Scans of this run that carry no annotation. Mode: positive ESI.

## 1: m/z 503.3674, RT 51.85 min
133.071 : 999
175.145 : 106
221.244 : 468
222.233 : 74
223.193 : 70
265.194 : 321
267.202 : 71
283.260 : 105
309.215 : 451
327.355 : 109
353.309 : 256
371.317 : 124
397.331 : 250
415.288 : 530
416.450 : 86
459.360 : 458
460.411 : 125
485.378 : 200

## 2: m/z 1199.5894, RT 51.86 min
406.362 : 225
732.533 : 241
843.059 : 370
888.638 : 232
897.976 : 275
899.039 : 484
1036.731 : 268
1073.063 : 243
1088.917 : 487
1089.737 : 277
1108.236 : 809
1109.051 : 999
1145.639 : 491
1161.446 : 285
1163.775 : 209
1180.908 : 333
1181.749 : 212
1196.947 : 341

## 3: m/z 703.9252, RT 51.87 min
177.156 : 78
221.260 : 90
229.815 : 75
341.315 : 99
355.947 : 141
377.698 : 94
385.402 : 103
399.919 : 116
568.860 : 377
569.654 : 253
650.963 : 109
651.747 : 111
672.912 : 81
673.726 : 80
686.767 : 87
694.088 : 131
695.042 : 999
695.731 : 355

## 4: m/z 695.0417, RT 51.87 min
177.127 : 345
229.783 : 260
251.901 : 673
265.128 : 257
274.106 : 247
295.854 : 334
333.808 : 367
355.740 : 426
377.725 : 375
385.393 : 316
399.801 : 350
546.942 : 274
553.142 : 249
568.877 : 999
569.721 : 309
651.229 : 330
652.020 : 394
679.531 : 541

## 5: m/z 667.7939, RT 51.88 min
177.153 : 97
229.841 : 99
265.237 : 80
273.751 : 111
295.847 : 87
341.813 : 100
357.280 : 100
363.767 : 101
385.993 : 116
546.880 : 363
547.571 : 224
614.969 : 84
637.165 : 114
650.209 : 113
657.191 : 120
658.171 : 145
659.188 : 999
660.153 : 103

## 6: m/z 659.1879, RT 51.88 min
177.145 : 255
221.230 : 205
229.859 : 296
251.838 : 181
265.286 : 175
309.280 : 211
313.392 : 244
339.831 : 155
341.802 : 397
357.376 : 220
385.801 : 273
407.984 : 170
524.946 : 306
538.621 : 173
546.964 : 999
615.278 : 446
637.283 : 247
648.293 : 162

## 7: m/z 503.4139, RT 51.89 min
133.056 : 999
175.101 : 121
177.130 : 938
221.230 : 386
239.218 : 72
265.167 : 346
267.289 : 80
283.272 : 135
309.172 : 413
327.314 : 121
353.316 : 268
371.270 : 167
397.150 : 253
415.401 : 624
416.333 : 112
459.379 : 537
460.281 : 147
485.316 : 210

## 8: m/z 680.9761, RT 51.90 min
177.146 : 87
221.234 : 72
265.254 : 68
295.679 : 98
354.722 : 59
376.947 : 84
538.671 : 77
546.925 : 346
547.535 : 149
628.680 : 75
649.891 : 62
650.806 : 90
662.920 : 149
663.624 : 921
664.529 : 139
671.158 : 147
672.190 : 999
673.170 : 109

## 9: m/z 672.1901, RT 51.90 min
177.162 : 126
207.786 : 108
221.236 : 127
228.843 : 83
265.251 : 199
273.777 : 124
309.307 : 110
339.193 : 165
355.153 : 89
376.825 : 166
383.812 : 84
538.339 : 133
547.070 : 999
606.138 : 111
628.216 : 119
649.962 : 211
654.263 : 97
663.023 : 125

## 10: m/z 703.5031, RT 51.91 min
177.217 : 115
221.172 : 134
251.814 : 191
273.811 : 168
295.799 : 112
341.372 : 137
355.740 : 122
377.811 : 131
385.212 : 127
400.022 : 154
421.983 : 88
568.920 : 456
569.647 : 373
650.964 : 108
651.787 : 115
673.223 : 137
694.169 : 181
695.214 : 999

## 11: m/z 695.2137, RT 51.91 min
177.209 : 204
229.918 : 197
283.147 : 128
309.217 : 248
326.376 : 158
333.944 : 224
339.898 : 157
353.245 : 161
355.794 : 466
377.734 : 648
385.260 : 225
443.845 : 181
538.330 : 202
568.922 : 999
569.548 : 225
629.267 : 151
650.914 : 490
673.189 : 144

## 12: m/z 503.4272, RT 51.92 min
133.108 : 999
175.161 : 113
177.184 : 791
221.187 : 398
239.215 : 67
265.147 : 366
283.337 : 101
309.179 : 460
327.292 : 125
353.347 : 249
371.370 : 146
397.384 : 256
415.419 : 490
416.368 : 97
459.363 : 631
460.341 : 118
485.267 : 202
486.398 : 67

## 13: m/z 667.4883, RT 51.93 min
177.170 : 115
221.148 : 117
273.947 : 133
295.860 : 167
317.781 : 106
341.983 : 175
357.238 : 129
364.029 : 218
407.927 : 117
524.826 : 113
547.122 : 594
615.239 : 281
637.225 : 142
649.066 : 104
650.179 : 190
657.321 : 335
658.902 : 999
659.717 : 266

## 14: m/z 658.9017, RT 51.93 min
177.210 : 222
221.163 : 255
251.848 : 307
273.717 : 353
282.257 : 191
309.309 : 389
339.702 : 318
341.865 : 280
357.401 : 165
363.850 : 163
407.841 : 160
524.907 : 395
525.593 : 423
538.377 : 243
547.036 : 999
615.189 : 402
635.084 : 232
637.351 : 519

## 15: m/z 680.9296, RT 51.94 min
177.212 : 69
229.887 : 113
251.725 : 65
265.289 : 71
273.761 : 128
317.718 : 71
383.430 : 56
398.721 : 60
546.842 : 340
547.586 : 271
628.298 : 113
650.082 : 91
662.677 : 109
663.589 : 999
664.663 : 164
671.003 : 154
672.131 : 954
673.194 : 204

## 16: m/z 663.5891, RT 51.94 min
551.408 : 208
607.393 : 999
608.559 : 143
654.291 : 14

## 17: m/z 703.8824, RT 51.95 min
177.216 : 100
251.780 : 127
265.194 : 73
273.912 : 107
355.789 : 94
377.780 : 123
385.421 : 79
400.010 : 86
421.946 : 90
568.952 : 298
569.608 : 315
650.943 : 140
651.714 : 83
673.000 : 131
686.891 : 91
694.229 : 238
695.256 : 999
696.301 : 111

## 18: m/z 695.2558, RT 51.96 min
177.182 : 164
207.765 : 102
223.230 : 110
229.852 : 133
273.715 : 199
282.232 : 111
309.206 : 98
341.136 : 104
355.969 : 155
377.778 : 132
385.173 : 288
421.845 : 135
516.260 : 144
569.121 : 999
642.028 : 125
650.680 : 256
673.166 : 400
679.528 : 149

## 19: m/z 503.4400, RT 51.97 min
133.107 : 999
175.118 : 110
177.124 : 780
221.114 : 392
223.195 : 98
239.274 : 84
265.233 : 390
283.234 : 132
309.272 : 383
327.329 : 104
353.276 : 259
371.243 : 153
397.347 : 215
415.415 : 519
416.425 : 74
459.391 : 578
460.413 : 92
485.406 : 203

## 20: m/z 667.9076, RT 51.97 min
221.273 : 119
251.777 : 127
265.189 : 120
273.791 : 168
341.986 : 190
357.386 : 109
363.986 : 172
524.983 : 153
546.873 : 327
547.563 : 285
615.214 : 225
637.526 : 146
649.308 : 164
650.319 : 206
657.281 : 543
658.213 : 214
658.951 : 999
659.701 : 493

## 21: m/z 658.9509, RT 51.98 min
177.086 : 233
199.155 : 234
251.797 : 344
265.259 : 408
273.819 : 345
319.909 : 229
341.987 : 571
357.418 : 205
363.890 : 351
383.939 : 262
386.055 : 290
397.299 : 310
525.198 : 547
547.108 : 999
615.172 : 367
635.742 : 215
636.973 : 326
637.729 : 226

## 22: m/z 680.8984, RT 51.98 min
221.187 : 76
251.719 : 89
265.247 : 64
295.725 : 74
309.248 : 52
376.847 : 78
398.876 : 86
546.931 : 363
547.632 : 233
628.046 : 53
628.872 : 77
650.156 : 66
651.275 : 55
663.468 : 999
664.539 : 147
671.349 : 192
672.238 : 754
673.258 : 101

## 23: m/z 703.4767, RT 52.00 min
177.110 : 168
221.215 : 238
265.227 : 113
295.774 : 171
309.263 : 122
333.936 : 99
341.334 : 131
355.754 : 214
377.776 : 121
385.320 : 137
399.940 : 163
569.159 : 837
570.202 : 120
651.244 : 226
652.333 : 103
673.102 : 165
694.184 : 446
695.260 : 999

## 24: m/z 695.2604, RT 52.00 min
221.240 : 355
229.752 : 241
273.824 : 215
356.056 : 130
398.866 : 178
399.978 : 295
471.449 : 179
546.898 : 149
560.325 : 148
561.290 : 167
569.080 : 999
607.341 : 132
640.825 : 194
642.042 : 165
651.281 : 209
673.018 : 155
673.630 : 173
679.319 : 171

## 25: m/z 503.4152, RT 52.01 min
133.143 : 999
175.128 : 111
177.104 : 838
221.149 : 484
223.236 : 71
265.205 : 408
267.295 : 69
283.226 : 132
309.254 : 389
327.262 : 112
353.348 : 265
371.387 : 161
397.301 : 269
415.326 : 594
416.407 : 98
459.421 : 613
460.451 : 112
485.406 : 185

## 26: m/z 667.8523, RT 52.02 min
251.862 : 68
265.298 : 99
295.773 : 70
341.709 : 81
364.029 : 109
385.872 : 103
538.219 : 66
546.877 : 299
547.638 : 200
637.298 : 99
648.342 : 121
649.360 : 95
650.028 : 95
650.766 : 118
656.931 : 244
657.768 : 317
659.129 : 999
660.184 : 70

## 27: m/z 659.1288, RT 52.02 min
177.156 : 195
221.220 : 597
251.763 : 558
265.137 : 427
273.859 : 243
295.766 : 193
309.314 : 174
319.890 : 200
341.887 : 191
385.803 : 156
408.065 : 171
503.232 : 161
525.155 : 820
546.982 : 999
615.184 : 229
637.057 : 211
648.841 : 375
652.613 : 157

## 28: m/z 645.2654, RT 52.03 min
177.160 : 277
229.742 : 381
251.850 : 366
285.349 : 406
305.933 : 385
327.951 : 444
329.313 : 235
349.726 : 452
353.143 : 249
371.815 : 278
394.157 : 210
437.939 : 213
538.055 : 187
546.787 : 999
547.520 : 711
600.968 : 454
622.917 : 364
623.518 : 253

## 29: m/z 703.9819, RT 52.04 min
177.180 : 80
221.197 : 98
265.320 : 68
273.830 : 126
295.863 : 60
355.892 : 120
378.007 : 98
385.302 : 83
399.861 : 94
569.135 : 407
570.113 : 73
651.275 : 128
652.434 : 59
673.251 : 107
686.854 : 62
694.223 : 423
695.249 : 999
696.254 : 89

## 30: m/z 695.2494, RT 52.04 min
177.182 : 159
221.213 : 313
229.829 : 464
251.888 : 155
265.253 : 203
295.813 : 141
309.372 : 244
355.813 : 246
377.833 : 280
385.322 : 187
427.743 : 198
507.697 : 153
560.539 : 175
568.860 : 999
569.522 : 356
650.151 : 136
673.139 : 154
679.620 : 233

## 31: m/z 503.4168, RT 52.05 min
133.124 : 999
175.209 : 115
177.113 : 821
221.199 : 428
223.242 : 66
239.284 : 76
265.125 : 358
283.257 : 119
309.296 : 401
327.307 : 113
353.215 : 308
371.379 : 162
397.303 : 284
415.279 : 595
416.313 : 82
459.368 : 519
460.404 : 118
485.271 : 196

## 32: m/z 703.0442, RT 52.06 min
221.174 : 183
229.871 : 147
273.848 : 259
309.307 : 134
317.712 : 131
341.143 : 158
356.002 : 284
378.174 : 206
385.369 : 158
399.999 : 140
569.139 : 999
570.025 : 185
651.261 : 241
673.247 : 250
686.499 : 154
693.989 : 390
694.876 : 647
695.590 : 153

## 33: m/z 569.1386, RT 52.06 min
133.032 : 220
199.207 : 253
221.233 : 260
239.063 : 94
250.820 : 128
265.043 : 200
317.933 : 196
339.706 : 148
353.349 : 134
361.807 : 118
458.902 : 171
472.546 : 96
507.304 : 162
516.473 : 239
524.834 : 352
525.538 : 105
547.044 : 352
560.605 : 999

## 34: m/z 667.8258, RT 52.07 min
177.144 : 110
265.287 : 108
313.314 : 103
341.983 : 183
357.284 : 112
364.043 : 200
385.747 : 114
525.162 : 145
547.155 : 712
615.317 : 148
648.249 : 266
649.287 : 198
650.301 : 430
651.296 : 125
657.302 : 999
658.269 : 397
658.991 : 787
659.661 : 462

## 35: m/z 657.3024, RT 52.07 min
221.247 : 266
229.843 : 181
251.846 : 160
295.877 : 197
318.021 : 311
340.002 : 273
340.930 : 142
353.278 : 345
361.934 : 258
383.838 : 302
397.459 : 224
405.776 : 185
419.121 : 140
525.176 : 999
546.874 : 238
612.966 : 193
635.283 : 333
648.573 : 182

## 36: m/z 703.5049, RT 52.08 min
177.192 : 124
221.235 : 181
229.763 : 179
251.829 : 185
265.179 : 134
273.865 : 181
341.343 : 122
355.938 : 147
377.804 : 260
385.175 : 135
399.919 : 168
568.921 : 601
569.586 : 391
651.521 : 185
673.247 : 176
693.993 : 503
694.890 : 999
695.628 : 343

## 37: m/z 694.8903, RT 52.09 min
251.788 : 445
265.255 : 132
273.768 : 325
326.178 : 121
353.315 : 322
354.898 : 249
355.732 : 132
377.160 : 188
378.136 : 255
383.329 : 149
493.999 : 128
515.521 : 153
561.338 : 137
569.178 : 999
649.929 : 195
651.006 : 245
672.239 : 235
673.524 : 285

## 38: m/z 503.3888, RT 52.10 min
133.088 : 999
175.139 : 117
177.137 : 776
221.153 : 408
223.246 : 92
239.258 : 69
265.169 : 401
283.221 : 89
309.202 : 397
327.353 : 101
353.241 : 231
371.372 : 164
397.377 : 277
415.286 : 601
416.383 : 112
459.335 : 549
460.300 : 115
485.322 : 219

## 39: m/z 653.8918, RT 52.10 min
221.217 : 50
229.866 : 49
251.727 : 51
265.305 : 37
273.704 : 34
295.939 : 38
327.721 : 41
329.299 : 49
349.977 : 69
372.028 : 88
546.883 : 236
547.649 : 152
601.247 : 107
623.136 : 75
635.550 : 66
636.598 : 53
645.169 : 999
646.148 : 81

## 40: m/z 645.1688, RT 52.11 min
221.279 : 466
243.054 : 181
251.731 : 396
265.184 : 326
273.766 : 295
295.680 : 189
305.847 : 170
327.854 : 841
329.257 : 359
349.954 : 500
371.980 : 444
393.852 : 290
405.795 : 158
415.916 : 153
546.934 : 999
547.658 : 700
601.083 : 255
623.240 : 464

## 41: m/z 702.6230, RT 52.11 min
177.202 : 208
221.187 : 261
229.753 : 232
265.277 : 198
273.715 : 315
295.767 : 242
376.925 : 142
377.789 : 269
383.395 : 136
385.364 : 213
400.125 : 187
568.921 : 999
569.546 : 571
650.971 : 332
673.233 : 317
686.749 : 142
694.202 : 734
695.159 : 397

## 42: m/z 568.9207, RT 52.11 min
133.017 : 377
221.216 : 322
221.824 : 112
229.874 : 568
265.239 : 104
317.868 : 112
327.298 : 95
339.701 : 162
371.297 : 127
405.996 : 89
450.497 : 91
503.117 : 108
516.420 : 142
525.072 : 524
526.647 : 121
538.366 : 180
546.770 : 331
560.428 : 999

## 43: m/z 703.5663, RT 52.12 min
177.183 : 122
221.195 : 179
229.757 : 136
265.234 : 150
273.807 : 140
295.774 : 149
309.211 : 93
355.713 : 126
377.904 : 177
385.259 : 104
399.751 : 128
569.100 : 762
650.505 : 120
651.348 : 154
673.256 : 148
694.255 : 999
695.233 : 886
696.583 : 93

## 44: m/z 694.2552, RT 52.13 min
221.234 : 253
229.865 : 110
243.215 : 154
251.856 : 259
265.098 : 146
283.330 : 94
355.061 : 97
356.184 : 170
376.889 : 103
397.454 : 100
420.739 : 164
421.921 : 86
442.985 : 153
471.298 : 95
560.488 : 88
569.107 : 999
650.170 : 102
672.187 : 230

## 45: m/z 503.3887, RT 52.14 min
133.063 : 999
175.208 : 86
177.191 : 767
221.204 : 396
223.214 : 83
265.221 : 340
283.276 : 131
309.201 : 447
327.367 : 122
353.241 : 256
371.317 : 126
397.291 : 247
415.344 : 578
416.433 : 83
441.212 : 83
459.366 : 551
460.431 : 119
485.359 : 233

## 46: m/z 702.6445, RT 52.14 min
177.189 : 161
221.245 : 246
229.744 : 153
251.786 : 267
273.708 : 148
295.786 : 175
339.405 : 123
355.687 : 206
377.959 : 221
385.352 : 149
399.972 : 145
569.074 : 999
651.143 : 236
672.263 : 151
673.277 : 210
686.242 : 154
694.228 : 790
695.198 : 375

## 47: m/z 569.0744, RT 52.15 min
133.128 : 318
177.215 : 207
221.241 : 376
229.766 : 541
250.763 : 173
251.715 : 220
273.774 : 309
295.788 : 415
309.291 : 189
494.516 : 227
515.844 : 161
516.505 : 192
524.862 : 456
525.475 : 219
538.730 : 260
547.024 : 530
560.417 : 999
561.127 : 251

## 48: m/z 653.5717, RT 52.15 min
177.203 : 51
221.126 : 64
229.860 : 69
251.884 : 85
265.252 : 60
295.808 : 75
327.717 : 67
350.002 : 117
371.990 : 95
393.943 : 52
547.142 : 403
548.063 : 73
600.956 : 60
601.663 : 77
623.170 : 104
635.574 : 78
636.526 : 55
645.227 : 999

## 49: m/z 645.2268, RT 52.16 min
133.123 : 178
177.212 : 234
221.058 : 329
229.749 : 266
265.263 : 183
295.776 : 306
306.041 : 194
309.108 : 203
327.771 : 610
349.729 : 450
350.333 : 165
371.717 : 405
393.789 : 214
546.862 : 999
547.548 : 443
600.915 : 364
601.705 : 163
623.020 : 193

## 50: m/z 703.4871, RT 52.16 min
221.195 : 82
265.282 : 89
273.890 : 108
295.906 : 137
355.943 : 82
377.867 : 84
399.895 : 98
560.624 : 81
569.168 : 531
570.052 : 110
649.856 : 75
650.905 : 120
651.848 : 71
673.269 : 117
686.368 : 113
694.243 : 999
695.145 : 497
695.801 : 153

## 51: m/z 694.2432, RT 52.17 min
177.193 : 498
221.209 : 512
229.781 : 455
265.325 : 160
283.187 : 225
295.697 : 180
355.272 : 244
355.975 : 219
376.897 : 228
377.907 : 222
383.372 : 225
398.969 : 341
568.865 : 999
569.508 : 362
596.764 : 171
649.978 : 157
672.102 : 233
673.057 : 193

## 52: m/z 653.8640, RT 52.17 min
221.197 : 91
251.880 : 78
273.734 : 81
285.151 : 72
305.953 : 72
328.049 : 122
329.259 : 86
349.740 : 82
371.737 : 98
393.708 : 77
547.164 : 500
548.061 : 117
601.219 : 135
623.023 : 67
623.743 : 69
637.295 : 65
645.005 : 999
645.672 : 546

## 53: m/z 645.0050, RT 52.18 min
177.217 : 152
207.792 : 133
221.176 : 189
243.057 : 103
273.732 : 200
309.254 : 154
327.718 : 375
339.790 : 89
349.940 : 220
371.951 : 239
394.016 : 135
397.226 : 98
496.526 : 88
547.078 : 999
578.992 : 101
601.007 : 252
601.723 : 115
622.957 : 147

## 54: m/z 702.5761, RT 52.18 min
177.151 : 177
221.182 : 212
251.775 : 175
265.180 : 126
273.893 : 173
295.867 : 167
309.335 : 113
355.880 : 126
399.898 : 135
421.728 : 114
560.203 : 120
569.126 : 999
650.159 : 155
651.349 : 178
672.347 : 149
673.008 : 147
694.209 : 934
695.142 : 201

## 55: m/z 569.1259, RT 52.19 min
133.123 : 280
177.206 : 300
221.249 : 308
251.798 : 913
273.019 : 152
273.914 : 316
274.713 : 175
295.733 : 245
317.971 : 169
472.288 : 259
508.052 : 155
516.752 : 177
524.887 : 447
525.511 : 224
538.521 : 256
546.851 : 319
547.497 : 393
560.513 : 999

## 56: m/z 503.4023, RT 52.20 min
175.224 : 127
177.211 : 999
178.203 : 86
219.099 : 105
221.083 : 528
239.204 : 74
265.152 : 454
283.240 : 137
309.218 : 454
327.171 : 138
353.268 : 311
371.353 : 199
397.354 : 361
415.312 : 664
416.377 : 145
459.347 : 665
460.447 : 123
485.384 : 251

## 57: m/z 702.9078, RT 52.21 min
177.217 : 111
221.159 : 161
251.889 : 141
265.218 : 118
273.823 : 181
355.782 : 85
377.132 : 95
378.122 : 87
383.250 : 77
399.830 : 97
569.124 : 812
650.266 : 215
651.122 : 87
672.214 : 125
673.248 : 119
685.533 : 79
694.175 : 999
695.217 : 254

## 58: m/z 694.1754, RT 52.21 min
177.153 : 174
207.759 : 184
229.738 : 310
273.724 : 177
339.358 : 142
376.807 : 425
398.980 : 270
415.345 : 134
420.821 : 140
493.987 : 152
550.629 : 151
560.375 : 174
561.255 : 160
568.946 : 999
569.874 : 306
649.921 : 378
672.055 : 134
672.693 : 127

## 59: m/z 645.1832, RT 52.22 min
177.207 : 159
221.199 : 211
251.797 : 495
265.240 : 193
295.713 : 287
305.827 : 183
309.293 : 150
317.693 : 114
327.750 : 424
349.777 : 392
371.988 : 130
415.666 : 174
540.408 : 121
546.972 : 999
547.651 : 173
578.967 : 124
601.137 : 293
623.364 : 457

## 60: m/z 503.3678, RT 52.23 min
133.114 : 999
175.163 : 129
177.125 : 820
221.113 : 423
223.215 : 62
265.242 : 379
283.274 : 86
309.245 : 384
327.298 : 118
353.284 : 290
371.283 : 176
397.417 : 238
415.360 : 535
416.384 : 82
459.369 : 484
460.373 : 89
485.422 : 256
486.421 : 61

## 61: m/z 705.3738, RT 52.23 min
221.270 : 57
229.843 : 35
265.161 : 41
295.825 : 36
317.836 : 31
339.231 : 43
385.369 : 32
560.631 : 38
569.225 : 186
570.163 : 69
651.272 : 41
672.456 : 33
673.317 : 45
686.112 : 45
694.520 : 904
695.273 : 999
696.274 : 139
697.296 : 35

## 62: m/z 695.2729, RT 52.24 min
199.071 : 82
207.871 : 108
221.192 : 216
251.736 : 142
265.128 : 132
274.271 : 136
295.745 : 115
339.729 : 85
377.273 : 142
377.973 : 169
421.810 : 132
560.731 : 136
569.184 : 999
570.029 : 204
650.442 : 130
651.142 : 225
672.723 : 289
679.551 : 134

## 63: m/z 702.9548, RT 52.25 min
177.134 : 163
221.161 : 141
251.854 : 188
265.157 : 125
273.777 : 205
295.945 : 132
309.356 : 132
354.934 : 109
377.014 : 172
383.399 : 132
398.875 : 144
560.584 : 127
569.092 : 864
650.279 : 122
651.167 : 109
672.811 : 151
693.951 : 999
694.804 : 670

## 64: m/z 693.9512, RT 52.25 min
177.135 : 166
221.245 : 261
251.780 : 399
273.767 : 259
282.338 : 178
309.276 : 210
339.383 : 259
354.903 : 299
376.886 : 367
378.005 : 235
383.180 : 163
399.061 : 175
464.802 : 183
531.231 : 180
568.786 : 999
569.592 : 447
650.237 : 358
679.471 : 273

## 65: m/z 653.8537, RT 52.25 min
177.184 : 47
221.107 : 55
265.240 : 45
273.707 : 50
295.801 : 46
327.694 : 62
329.239 : 42
349.878 : 96
371.960 : 100
394.064 : 46
546.947 : 206
547.658 : 129
601.170 : 94
623.210 : 111
635.407 : 67
636.435 : 42
645.240 : 999
646.184 : 65

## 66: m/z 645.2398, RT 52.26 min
177.205 : 111
251.757 : 257
265.217 : 204
283.270 : 98
305.845 : 228
309.184 : 97
326.356 : 93
329.314 : 180
349.798 : 266
353.220 : 95
393.943 : 104
416.480 : 102
546.957 : 999
547.609 : 421
579.320 : 93
600.888 : 178
622.986 : 279
623.914 : 97

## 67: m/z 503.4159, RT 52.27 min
133.092 : 999
175.220 : 96
177.134 : 806
221.181 : 406
223.282 : 67
265.250 : 364
283.184 : 114
309.279 : 417
327.393 : 127
353.269 : 256
371.324 : 181
397.204 : 281
415.364 : 564
416.321 : 109
441.289 : 97
459.310 : 512
460.386 : 115
485.345 : 217

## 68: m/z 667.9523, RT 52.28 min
177.141 : 71
221.221 : 79
251.786 : 78
265.249 : 125
309.347 : 73
341.706 : 72
353.321 : 71
361.914 : 76
406.082 : 68
525.128 : 159
546.964 : 219
547.670 : 119
648.407 : 324
649.897 : 357
650.738 : 252
656.962 : 999
657.751 : 884
659.037 : 746

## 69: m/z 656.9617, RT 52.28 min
177.211 : 303
221.178 : 331
247.295 : 182
265.290 : 619
273.973 : 342
309.295 : 645
317.757 : 278
339.795 : 302
340.417 : 203
353.390 : 408
361.957 : 529
383.998 : 647
397.340 : 294
406.061 : 195
516.192 : 206
525.072 : 999
573.435 : 195
635.244 : 462

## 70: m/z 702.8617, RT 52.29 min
177.212 : 135
221.174 : 129
251.830 : 133
265.240 : 93
273.855 : 139
309.328 : 76
376.946 : 94
383.342 : 98
398.769 : 110
560.229 : 71
569.087 : 600
570.094 : 131
650.232 : 143
672.047 : 89
673.023 : 92
685.755 : 85
694.227 : 999
695.089 : 118

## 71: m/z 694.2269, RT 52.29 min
243.273 : 212
251.820 : 258
265.176 : 101
295.805 : 149
325.999 : 90
353.297 : 119
354.692 : 169
377.055 : 282
383.467 : 102
405.666 : 130
427.010 : 88
449.803 : 120
506.486 : 114
560.509 : 129
569.028 : 999
628.288 : 124
650.368 : 142
672.236 : 187

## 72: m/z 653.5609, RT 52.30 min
221.120 : 56
273.771 : 92
295.769 : 80
327.725 : 96
349.930 : 91
371.724 : 58
393.706 : 48
415.672 : 45
546.825 : 243
547.588 : 196
592.293 : 49
600.875 : 76
601.698 : 48
623.232 : 100
635.685 : 71
636.658 : 57
645.169 : 999
646.196 : 63

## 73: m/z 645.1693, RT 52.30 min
177.110 : 193
221.275 : 227
229.790 : 502
251.757 : 238
265.243 : 311
273.779 : 133
285.226 : 116
295.708 : 106
305.788 : 127
327.878 : 454
329.292 : 185
349.909 : 345
371.760 : 210
415.979 : 112
450.013 : 105
547.058 : 999
601.134 : 327
623.084 : 170

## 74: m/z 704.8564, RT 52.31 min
177.227 : 29
221.166 : 30
229.743 : 23
265.319 : 23
273.704 : 31
317.905 : 25
339.306 : 24
376.741 : 27
377.666 : 18
398.888 : 29
569.234 : 145
570.275 : 23
650.364 : 43
672.245 : 21
686.026 : 23
694.320 : 999
695.250 : 332
696.301 : 41

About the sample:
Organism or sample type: Natrarchaeobius haloalkaliphilus
Mass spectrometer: LTQ XL
Sample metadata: setting: hypersaline lake isolate; material: archaeal biomass lipid extract
Project: Lipidome of archaea From Hypersaline Lakes2
Accession: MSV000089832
